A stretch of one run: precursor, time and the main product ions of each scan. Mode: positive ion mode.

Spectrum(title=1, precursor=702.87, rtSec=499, peakList=[(73.69,11),(130.81,13),(158.96,52),(165.14,12),(226.95,100),(227.96,22),(230.92,11),(242.10,11),(264.16,13),(326.88,13),(343.12,13),(347.20,11),(362.93,21),(371.17,13),(471.39,12),(496.23,11),(528.18,11),(529.35,13),(615.42,13),(642.06,13),(668.34,12),(670.44,12),(671.46,11),(698.98,11),(700.01,13),(700.97,12),(702.51,14),(703.16,13)])

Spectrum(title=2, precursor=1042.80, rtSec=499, peakList=[(54.96,22),(78.93,22),(92.19,17),(158.97,21),(175.03,20),(214.56,18),(226.95,100),(227.95,17),(331.10,20),(342.20,18),(362.92,72),(406.91,18),(425.27,21),(430.91,39),(431.91,31),(432.19,19),(500.85,17),(500.95,17),(520.54,19),(569.37,22),(599.54,17),(610.74,18),(634.88,21),(673.82,17),(685.44,20),(781.45,18),(829.92,20),(1040.90,17)])

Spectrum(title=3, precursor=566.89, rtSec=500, peakList=[(65.25,12),(66.76,10),(80.55,14),(90.97,11),(91.52,10),(116.99,13),(119.14,14),(131.10,11),(158.96,61),(185.88,12),(226.15,11),(226.95,100),(226.99,13),(227.31,11),(227.95,11),(251.09,12),(284.90,11),(320.87,10),(351.00,11),(389.25,10),(413.90,10),(422.83,13),(461.22,10),(466.30,12),(475.36,10),(505.31,10),(532.33,10),(564.37,15)])

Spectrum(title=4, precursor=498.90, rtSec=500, peakList=[(64.81,25),(77.76,17),(83.16,17),(90.97,18),(115.08,22),(129.85,18),(137.04,20),(158.96,100),(162.94,23),(178.10,20),(226.95,48),(226.99,19),(240.14,24),(247.00,18),(252.91,22),(307.15,18),(311.20,22),(322.88,20),(341.90,17),(353.24,27),(369.05,17),(417.28,24),(431.35,22),(433.36,24),(496.33,29),(496.84,29),(497.34,46),(499.06,19)])

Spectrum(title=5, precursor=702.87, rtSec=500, peakList=[(80.36,9),(90.98,7),(93.81,8),(101.37,8),(137.54,7),(157.22,8),(158.97,47),(171.41,8),(203.11,7),(207.09,8),(215.12,8),(226.95,100),(261.14,8),(294.93,7),(343.20,8),(362.93,11),(365.97,8),(387.44,7),(399.29,8),(402.33,10),(570.40,8),(639.48,8),(670.94,7),(679.14,9),(699.59,8),(700.62,12),(700.67,7),(700.99,10)])

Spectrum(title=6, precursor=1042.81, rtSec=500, peakList=[(96.49,15),(120.05,18),(139.30,14),(148.08,15),(156.03,14),(158.96,27),(180.02,15),(219.34,18),(226.95,100),(250.18,14),(361.26,13),(362.93,54),(389.28,14),(413.22,15),(428.33,13),(430.92,40),(491.92,14),(498.91,20),(516.13,13),(566.90,22),(624.81,15),(634.32,13),(678.80,13),(703.51,16),(706.83,16),(764.85,13),(808.72,13),(856.72,14)])

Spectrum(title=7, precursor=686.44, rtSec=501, peakList=[(77.30,50),(160.98,37),(162.94,39),(214.96,36),(226.95,81),(232.36,48),(276.01,35),(300.15,37),(315.18,56),(328.61,35),(361.22,41),(414.30,45),(459.43,37),(476.42,38),(572.35,39),(582.98,41),(599.40,37),(625.46,36),(629.54,37),(641.24,35),(656.43,89),(656.92,44),(682.79,44),(683.34,44),(684.43,35),(686.15,52),(686.45,100),(686.84,63)])

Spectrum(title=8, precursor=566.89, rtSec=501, peakList=[(116.77,15),(119.09,14),(134.20,18),(135.01,16),(158.96,69),(175.15,18),(183.06,12),(183.17,14),(186.08,17),(208.94,13),(223.07,14),(226.95,100),(227.95,13),(239.03,17),(249.26,13),(288.93,16),(294.92,13),(313.22,15),(371.15,13),(388.32,15),(417.26,13),(428.34,14),(429.34,27),(498.41,12),(501.46,13),(545.38,14),(565.36,20),(566.62,15)])

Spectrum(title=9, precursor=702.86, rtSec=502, peakList=[(48.88,13),(73.56,11),(84.70,10),(90.97,12),(145.86,9),(158.96,58),(159.97,9),(161.78,10),(192.08,11),(226.95,100),(230.92,20),(237.10,10),(261.16,12),(282.80,10),(301.21,12),(312.88,9),(385.26,10),(405.30,10),(430.91,14),(452.08,12),(459.25,10),(569.49,15),(622.40,10),(669.95,10),(670.97,12),(680.12,10),(700.93,10),(702.49,12)])

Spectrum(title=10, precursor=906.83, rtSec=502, peakList=[(53.66,15),(74.30,12),(115.06,12),(158.96,39),(165.09,17),(201.72,12),(226.95,100),(227.95,25),(230.58,11),(245.10,15),(263.13,11),(305.17,12),(349.15,11),(361.19,15),(362.93,52),(363.14,12),(363.94,11),(409.20,14),(430.91,26),(485.37,12),(634.89,11),(656.24,12),(678.76,14),(788.93,15),(798.47,13),(843.22,15),(869.56,13),(902.59,12)])

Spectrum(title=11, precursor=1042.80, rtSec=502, peakList=[(51.40,14),(158.96,28),(160.79,14),(177.09,19),(179.07,16),(200.97,19),(206.35,16),(225.57,15),(226.95,100),(320.88,16),(359.22,16),(362.92,46),(362.97,16),(428.95,17),(430.92,25),(436.17,16),(451.20,15),(492.07,15),(498.90,31),(500.91,14),(517.79,15),(551.25,20),(570.38,15),(635.85,17),(707.58,17),(759.25,16),(845.60,15),(1036.04,16)])

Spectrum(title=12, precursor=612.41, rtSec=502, peakList=[(79.30,23),(109.06,22),(111.04,26),(135.00,30),(162.13,22),(201.12,23),(219.11,26),(263.16,28),(281.12,28),(283.28,19),(311.91,22),(343.23,26),(344.85,23),(345.86,21),(361.83,22),(371.25,23),(424.10,22),(434.80,21),(449.26,27),(459.38,27),(480.31,20),(488.30,25),(510.35,24),(531.32,22),(580.86,24),(593.36,21),(609.34,21),(612.41,100)])

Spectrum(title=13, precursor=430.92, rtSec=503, peakList=[(59.14,37),(89.71,47),(90.85,56),(158.97,100),(159.16,12),(159.96,55),(162.93,21),(164.10,22),(192.18,52),(220.41,47),(226.95,67),(229.01,40),(249.12,26),(277.17,51),(279.15,38),(293.13,43),(310.27,22),(311.29,36),(336.62,21),(365.90,12),(371.23,34),(375.34,46),(398.46,53),(428.83,15),(429.26,42),(429.30,26),(429.33,32),(431.29,48)])

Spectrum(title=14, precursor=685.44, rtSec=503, peakList=[(175.03,13),(199.03,12),(220.10,11),(226.95,17),(227.96,10),(259.03,9),(285.03,10),(287.11,9),(299.16,12),(301.22,13),(323.15,9),(325.21,14),(345.23,10),(371.17,10),(432.27,10),(531.11,13),(612.75,13),(624.81,15),(627.49,11),(649.40,11),(651.42,10),(664.11,14),(683.41,9),(683.57,10),(683.64,17),(685.44,100),(685.53,15),(685.59,18)])

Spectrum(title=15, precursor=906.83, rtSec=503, peakList=[(158.96,73),(185.12,18),(226.65,19),(226.95,100),(228.96,23),(253.15,18),(263.90,20),(270.97,19),(294.93,18),(301.15,20),(307.18,26),(319.23,24),(321.28,19),(362.92,36),(382.63,18),(424.22,19),(430.92,52),(437.19,19),(495.29,24),(581.13,18),(629.95,21),(637.40,18),(697.63,19),(707.47,21),(782.76,20),(824.80,19),(833.58,19),(874.12,40)])

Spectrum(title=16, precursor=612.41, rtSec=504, peakList=[(131.56,22),(135.00,32),(161.06,21),(184.89,17),(223.08,18),(231.13,18),(238.15,18),(256.24,24),(261.11,17),(340.17,26),(357.26,19),(361.28,19),(383.21,18),(390.18,20),(428.24,18),(491.30,21),(502.35,24),(526.49,18),(528.44,18),(542.48,18),(558.25,18),(587.08,24),(591.07,19),(609.34,18),(609.43,21),(610.40,23),(610.56,20),(612.41,100)])

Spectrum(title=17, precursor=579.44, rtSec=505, peakList=[(107.56,10),(113.06,11),(135.12,10),(142.93,9),(189.25,11),(218.33,10),(240.93,10),(268.13,9),(276.23,11),(299.19,10),(301.14,11),(301.21,100),(302.21,44),(309.28,10),(317.21,9),(337.18,11),(375.33,11),(391.34,12),(432.37,9),(446.35,10),(492.49,9),(576.47,15),(576.89,12),(577.33,10),(577.36,9),(577.40,24),(577.43,10),(579.37,11)])

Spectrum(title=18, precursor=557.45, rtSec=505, peakList=[(94.22,19),(155.07,17),(183.07,21),(191.07,19),(220.93,18),(241.09,17),(247.10,23),(252.69,17),(300.52,16),(300.78,17),(301.21,100),(302.21,65),(331.16,21),(351.20,18),(357.20,24),(466.44,17),(471.41,17),(472.42,34),(473.30,18),(487.37,20),(501.36,17),(502.05,17),(526.34,19),(554.38,41),(554.87,23),(557.42,21),(557.44,19),(557.50,31)])

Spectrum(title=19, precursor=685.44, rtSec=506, peakList=[(95.20,8),(158.97,7),(171.47,6),(186.12,8),(235.15,6),(260.10,6),(263.14,7),(263.16,6),(341.01,6),(372.34,7),(425.29,6),(435.31,7),(459.34,6),(561.49,7),(579.38,6),(597.00,9),(617.37,6),(621.45,7),(625.53,8),(630.19,7),(662.76,7),(665.43,8),(667.44,6),(682.13,7),(682.78,8),(683.00,8),(683.62,9),(685.44,100)])

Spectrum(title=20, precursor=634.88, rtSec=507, peakList=[(90.97,15),(91.98,15),(107.08,15),(155.07,17),(158.96,70),(160.98,21),(163.11,17),(165.09,15),(187.16,15),(204.96,17),(226.95,100),(226.99,20),(227.96,17),(240.91,16),(247.08,15),(280.67,20),(301.24,16),(330.88,18),(360.87,17),(423.54,15),(461.35,19),(503.45,15),(534.76,15),(561.34,15),(563.07,15),(582.89,17),(631.40,21),(635.12,18)])

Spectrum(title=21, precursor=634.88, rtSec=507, peakList=[(67.34,13),(90.97,21),(91.00,13),(101.81,12),(155.03,12),(158.96,48),(165.16,11),(226.95,100),(227.00,14),(227.95,23),(227.97,13),(230.92,12),(235.13,11),(262.91,15),(265.11,12),(277.13,13),(283.26,11),(284.85,11),(313.20,12),(375.27,14),(417.35,13),(421.22,13),(430.94,12),(434.13,15),(545.44,12),(614.65,20),(631.44,16),(634.91,15)])

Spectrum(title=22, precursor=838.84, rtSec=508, peakList=[(60.66,5),(94.07,5),(102.32,5),(158.96,15),(194.33,7),(214.88,5),(226.95,100),(227.00,7),(227.94,5),(275.28,6),(294.94,8),(295.17,5),(332.21,5),(352.86,5),(357.95,5),(362.93,31),(363.93,7),(417.25,6),(429.27,6),(430.90,7),(430.96,5),(438.18,6),(473.42,5),(638.77,6),(695.64,5),(729.78,6),(780.59,5),(836.36,7)])

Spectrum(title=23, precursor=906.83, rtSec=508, peakList=[(96.81,18),(115.49,20),(158.96,20),(159.19,19),(159.97,20),(226.95,88),(243.18,17),(247.85,16),(294.93,43),(333.14,24),(349.20,18),(357.14,19),(362.93,100),(363.92,25),(371.16,26),(412.83,16),(414.15,17),(419.28,20),(430.92,64),(438.55,16),(519.36,18),(567.38,17),(639.39,17),(682.11,22),(814.75,17),(832.16,17),(837.57,17),(903.58,17)])

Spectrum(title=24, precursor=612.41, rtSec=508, peakList=[(144.58,17),(149.07,15),(158.96,14),(162.94,15),(193.09,15),(239.10,12),(311.15,14),(344.84,14),(358.31,13),(358.88,22),(363.18,12),(363.87,15),(389.25,16),(390.19,16),(391.20,13),(411.14,17),(413.93,18),(437.24,15),(451.96,12),(502.30,14),(508.85,13),(509.45,14),(578.86,15),(609.33,14),(609.41,16),(610.40,15),(612.26,22),(612.41,100)])

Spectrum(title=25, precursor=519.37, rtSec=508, peakList=[(50.45,22),(139.08,44),(183.11,18),(196.00,21),(200.88,20),(204.55,18),(211.09,27),(229.21,16),(230.85,19),(244.06,16),(274.13,20),(300.07,22),(335.17,16),(359.19,18),(380.87,26),(389.27,28),(406.85,19),(429.35,20),(441.29,18),(463.30,19),(481.24,18),(517.21,22),(517.25,23),(517.39,20),(519.25,25),(519.29,20),(519.33,22),(519.37,100)])

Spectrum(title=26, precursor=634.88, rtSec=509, peakList=[(46.83,17),(65.96,19),(72.23,12),(85.96,12),(109.18,16),(142.32,16),(151.62,15),(156.99,15),(158.97,51),(178.92,14),(208.94,14),(226.95,100),(226.99,14),(251.12,17),(263.16,12),(317.13,13),(343.20,15),(349.20,13),(362.92,16),(385.27,15),(433.27,14),(434.93,13),(488.83,28),(545.41,14),(600.37,14),(600.84,13),(615.10,20),(631.45,16)])

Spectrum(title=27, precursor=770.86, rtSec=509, peakList=[(46.09,13),(114.85,15),(119.65,14),(133.38,15),(158.92,13),(158.96,55),(165.83,12),(221.13,18),(226.95,100),(227.96,16),(264.13,13),(294.93,13),(306.19,13),(320.03,13),(362.92,43),(394.82,16),(429.33,26),(430.91,20),(431.17,13),(545.35,13),(631.64,13),(637.42,14),(675.41,13),(698.46,13),(709.60,16),(767.53,14),(768.53,13),(769.15,14)])

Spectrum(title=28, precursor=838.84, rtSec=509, peakList=[(69.07,11),(90.97,13),(141.07,10),(155.89,12),(158.96,42),(199.17,13),(209.08,11),(226.05,14),(226.95,100),(227.95,11),(263.12,11),(268.13,11),(278.15,12),(291.25,13),(301.20,17),(352.87,12),(362.93,42),(395.44,12),(427.33,13),(430.91,19),(509.82,13),(525.41,11),(633.72,13),(634.88,11),(704.43,15),(713.00,12),(748.63,11),(838.71,13)])

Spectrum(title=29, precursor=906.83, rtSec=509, peakList=[(135.00,10),(142.65,10),(158.96,22),(226.95,100),(228.95,13),(253.13,11),(256.16,12),(303.20,10),(307.90,11),(347.14,12),(362.93,46),(368.05,11),(395.24,12),(430.76,11),(430.92,20),(437.17,10),(463.21,10),(497.38,11),(501.41,10),(570.86,10),(585.49,11),(670.76,11),(728.79,12),(830.71,11),(852.82,10),(875.57,13),(903.61,15),(906.57,11)])

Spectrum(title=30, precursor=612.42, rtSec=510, peakList=[(105.68,18),(106.26,24),(144.93,17),(162.99,20),(199.08,19),(226.95,17),(230.92,20),(244.89,23),(253.71,22),(264.13,20),(285.02,23),(294.13,17),(300.07,17),(378.49,25),(420.32,18),(443.25,18),(459.31,17),(475.39,16),(505.36,25),(527.34,18),(565.50,16),(571.38,23),(576.38,18),(581.77,17),(609.37,18),(609.40,18),(609.88,18),(612.42,100)])

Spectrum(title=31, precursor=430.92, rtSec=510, peakList=[(80.51,37),(90.98,21),(152.61,24),(158.96,100),(170.85,20),(226.95,41),(226.99,30),(256.13,22),(292.53,5),(311.29,31),(344.86,19),(368.54,8),(368.92,6),(368.99,11),(375.23,24),(389.19,16),(391.97,10),(415.29,21),(429.26,29),(429.33,25),(430.87,24),(431.27,31)])

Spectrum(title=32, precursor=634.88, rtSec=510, peakList=[(66.10,12),(93.27,14),(100.64,13),(103.82,12),(127.63,13),(158.94,13),(158.96,89),(178.02,14),(188.99,13),(193.08,13),(200.82,12),(226.95,100),(227.95,22),(243.94,11),(280.91,11),(301.23,14),(317.17,15),(323.18,14),(447.34,11),(484.07,11),(492.76,11),(501.40,11),(524.86,13),(577.36,14),(589.39,15),(632.51,13),(632.65,11),(634.91,16)])

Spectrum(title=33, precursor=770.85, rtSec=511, peakList=[(90.97,10),(113.07,11),(128.32,10),(135.14,13),(158.96,35),(191.48,12),(208.07,11),(214.87,12),(221.37,13),(226.95,100),(227.95,19),(263.16,10),(291.20,11),(294.94,18),(336.21,10),(362.93,23),(363.93,13),(365.19,10),(372.17,12),(376.18,10),(399.18,11),(430.92,19),(475.42,10),(499.40,13),(566.89,11),(601.55,12),(727.51,12),(768.71,10)])

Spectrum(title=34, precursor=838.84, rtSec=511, peakList=[(51.66,9),(84.16,11),(94.41,10),(158.97,21),(175.09,10),(179.14,10),(197.27,12),(209.98,12),(216.92,11),(226.95,100),(227.00,12),(277.83,10),(285.27,10),(294.94,19),(301.20,10),(324.90,12),(362.93,26),(363.94,9),(375.31,9),(400.34,9),(531.10,10),(641.53,10),(677.48,9),(798.23,9),(819.55,11),(833.53,10),(838.58,10),(838.87,12)])

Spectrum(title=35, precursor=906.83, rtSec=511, peakList=[(90.02,12),(91.94,11),(142.48,12),(158.96,27),(162.87,18),(177.98,12),(212.08,11),(225.13,10),(226.95,100),(226.98,17),(227.95,14),(242.28,10),(263.12,13),(267.56,12),(315.10,18),(329.24,10),(362.93,28),(363.40,12),(371.17,11),(430.92,33),(431.91,12),(431.93,10),(434.36,12),(462.81,11),(536.29,12),(536.34,12),(597.21,13),(643.08,11)])

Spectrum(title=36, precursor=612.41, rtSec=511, peakList=[(139.07,18),(140.97,25),(142.94,22),(152.18,25),(158.97,21),(184.89,18),(193.09,20),(202.99,20),(205.13,26),(209.11,19),(230.11,23),(235.14,23),(270.97,20),(283.27,49),(287.87,23),(295.41,21),(298.16,22),(390.17,21),(485.36,19),(515.48,20),(543.83,19),(557.38,20),(609.34,35),(609.72,30),(610.35,23),(610.72,20),(612.41,100),(612.50,19)])

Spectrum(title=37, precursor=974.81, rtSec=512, peakList=[(125.05,15),(135.01,15),(158.96,28),(212.70,13),(226.95,100),(294.95,13),(298.90,13),(314.28,11),(315.15,14),(320.90,11),(362.93,30),(362.96,12),(366.91,11),(386.24,14),(430.91,27),(431.92,11),(436.16,15),(466.90,11),(498.91,20),(567.49,13),(634.88,13),(661.28,13),(667.38,13),(678.77,13),(724.99,13),(729.76,12),(732.79,11),(832.64,11)])

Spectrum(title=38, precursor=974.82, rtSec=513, peakList=[(59.80,6),(64.18,6),(101.16,7),(124.99,6),(136.68,6),(148.97,7),(158.96,12),(162.95,6),(226.95,100),(227.95,11),(294.87,8),(294.94,10),(310.13,6),(315.21,6),(317.26,8),(362.92,28),(366.90,6),(383.89,6),(388.88,6),(434.95,6),(490.33,6),(498.89,13),(506.18,6),(509.24,7),(542.27,7),(566.90,10),(590.97,7),(636.90,6)])

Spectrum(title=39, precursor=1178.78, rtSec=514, peakList=[(129.26,23),(133.01,29),(135.01,27),(193.08,30),(203.46,34),(226.95,100),(226.99,27),(230.92,29),(242.93,32),(294.94,28),(297.67,30),(362.93,97),(396.99,24),(430.91,73),(498.90,39),(515.35,35),(515.91,24),(549.30,25),(565.91,38),(566.88,55),(566.93,32),(595.79,27),(624.83,27),(702.89,25),(731.36,31),(768.72,27),(860.54,24),(868.29,26)])

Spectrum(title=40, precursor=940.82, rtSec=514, peakList=[(59.54,36),(158.96,40),(202.06,23),(216.92,34),(226.95,100),(227.03,29),(242.93,30),(279.18,25),(303.87,33),(362.94,27),(391.21,23),(402.83,25),(420.88,23),(431.92,24),(437.18,25),(439.16,26),(585.01,32),(600.10,27),(610.73,31),(633.26,28),(664.80,29),(743.63,25),(744.49,29),(798.77,32),(851.71,25),(866.89,31),(896.94,24),(922.82,27)])

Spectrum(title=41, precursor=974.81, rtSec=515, peakList=[(149.06,17),(158.97,33),(214.50,19),(221.11,17),(226.95,100),(227.96,15),(300.12,17),(304.06,15),(307.81,23),(313.22,21),(351.54,20),(354.15,16),(362.93,39),(384.90,26),(406.90,16),(430.91,44),(472.92,15),(498.90,25),(548.83,17),(566.88,16),(568.02,15),(570.38,17),(587.49,17),(638.87,18),(642.55,17),(651.51,17),(870.87,16),(926.00,15)])

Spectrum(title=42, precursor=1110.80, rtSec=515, peakList=[(181.78,26),(219.10,24),(226.95,100),(232.89,18),(281.03,20),(293.03,17),(294.94,18),(362.92,17),(384.21,23),(388.23,19),(430.92,32),(443.13,17),(482.96,19),(493.12,19),(566.90,27),(573.42,19),(586.83,19),(634.86,27),(703.77,24),(729.50,23),(772.74,18),(818.73,19),(825.39,18),(842.96,18),(855.77,18),(1060.73,17),(1094.89,19),(1108.70,17)])

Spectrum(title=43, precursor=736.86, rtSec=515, peakList=[(76.77,35),(103.01,28),(104.05,23),(107.98,23),(200.47,28),(226.95,100),(230.93,25),(237.08,26),(252.91,24),(324.84,23),(325.05,24),(375.35,32),(471.62,26),(477.35,27),(505.32,27),(566.88,25),(637.39,31),(653.64,28),(665.60,29),(706.49,25),(716.80,29),(718.81,25),(733.53,48),(733.58,33),(734.54,35),(734.63,26),(736.48,42),(737.01,27)])

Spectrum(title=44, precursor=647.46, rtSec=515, peakList=[(105.07,26),(125.02,34),(158.96,100),(159.00,31),(165.09,25),(226.95,26),(261.14,28),(262.91,26),(280.91,32),(293.13,27),(323.21,25),(361.29,27),(365.23,24),(385.19,24),(456.80,34),(528.40,28),(535.33,36),(560.34,24),(611.39,24),(611.91,31),(612.42,34),(627.40,25),(630.55,28),(643.78,28),(644.58,28),(645.48,31),(647.46,90),(647.64,25)])

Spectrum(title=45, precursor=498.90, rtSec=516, peakList=[(46.26,21),(89.91,25),(90.98,24),(99.65,28),(153.53,23),(158.97,100),(159.98,22),(160.97,25),(162.94,43),(193.07,24),(208.95,20),(226.95,37),(230.93,23),(245.07,23),(322.85,27),(326.16,21),(329.23,21),(353.22,24),(363.84,21),(370.17,21),(371.15,20),(443.35,20),(489.72,23),(496.33,24),(496.37,24),(496.85,28),(497.25,32),(497.31,23)])

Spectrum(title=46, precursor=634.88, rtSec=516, peakList=[(90.97,15),(102.85,16),(107.83,12),(135.05,13),(143.74,12),(152.09,17),(158.97,55),(159.96,14),(183.81,13),(226.95,100),(246.90,12),(254.33,13),(282.28,13),(303.15,12),(332.21,17),(337.19,13),(341.21,12),(434.90,18),(488.41,12),(498.34,13),(545.39,13),(583.30,13),(609.75,17),(610.37,13),(630.41,14),(631.45,15),(634.92,17),(635.08,12)])

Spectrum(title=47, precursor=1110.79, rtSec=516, peakList=[(62.38,18),(112.46,17),(138.40,20),(158.97,22),(191.03,21),(216.92,19),(225.12,18),(226.95,100),(236.13,19),(270.99,21),(351.14,19),(362.93,43),(366.90,19),(431.34,17),(431.91,19),(470.22,19),(498.90,24),(517.75,20),(566.89,23),(604.88,23),(685.42,21),(691.73,23),(694.36,17),(778.64,18),(780.61,23),(813.69,20),(924.07,21),(1064.81,18)])

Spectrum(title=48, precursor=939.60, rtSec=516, peakList=[(79.50,16),(92.19,14),(120.99,15),(153.05,14),(223.76,13),(226.95,32),(226.99,13),(251.80,12),(259.92,14),(263.13,15),(278.17,12),(352.19,15),(362.91,14),(389.20,14),(430.92,19),(446.23,14),(465.82,13),(471.23,15),(535.18,15),(599.53,17),(646.77,15),(693.78,15),(732.73,13),(809.67,12),(812.97,14),(835.73,14),(905.17,15),(939.60,100)])

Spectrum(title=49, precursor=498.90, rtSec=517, peakList=[(55.13,17),(69.12,24),(83.72,17),(90.97,26),(154.86,21),(158.96,100),(161.02,22),(162.94,21),(169.05,20),(172.86,23),(184.89,41),(202.93,18),(215.13,17),(226.95,17),(226.98,18),(228.98,25),(230.93,45),(276.18,26),(289.09,19),(291.28,21),(298.93,19),(353.24,30),(390.85,23),(430.83,17),(446.29,19),(457.28,20),(481.79,25),(497.27,21)])

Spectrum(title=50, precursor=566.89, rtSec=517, peakList=[(84.39,18),(86.58,15),(86.91,15),(90.98,16),(111.73,20),(123.13,17),(135.00,15),(146.97,16),(158.96,71),(159.97,18),(162.94,18),(165.06,14),(226.62,15),(226.95,100),(230.93,18),(298.94,20),(320.85,15),(331.29,17),(337.23,16),(400.81,20),(402.99,15),(403.23,17),(454.83,17),(496.38,15),(563.39,15),(563.48,15),(564.81,15),(565.34,15)])

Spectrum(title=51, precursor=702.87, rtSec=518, peakList=[(47.78,13),(52.75,12),(89.46,10),(106.13,10),(116.51,12),(122.09,10),(139.67,9),(158.97,49),(158.99,10),(162.94,9),(189.35,10),(220.11,10),(223.91,9),(226.95,100),(228.96,14),(302.86,10),(303.23,10),(319.14,10),(377.17,11),(402.76,11),(430.91,12),(601.38,10),(670.94,12),(699.43,10),(699.48,19),(699.65,11),(700.61,16),(700.95,10)])

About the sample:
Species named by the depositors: Actinomyces
Acquired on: maXis
Title: ICBG Stuffs Upload
Keywords: proteomics
MassIVE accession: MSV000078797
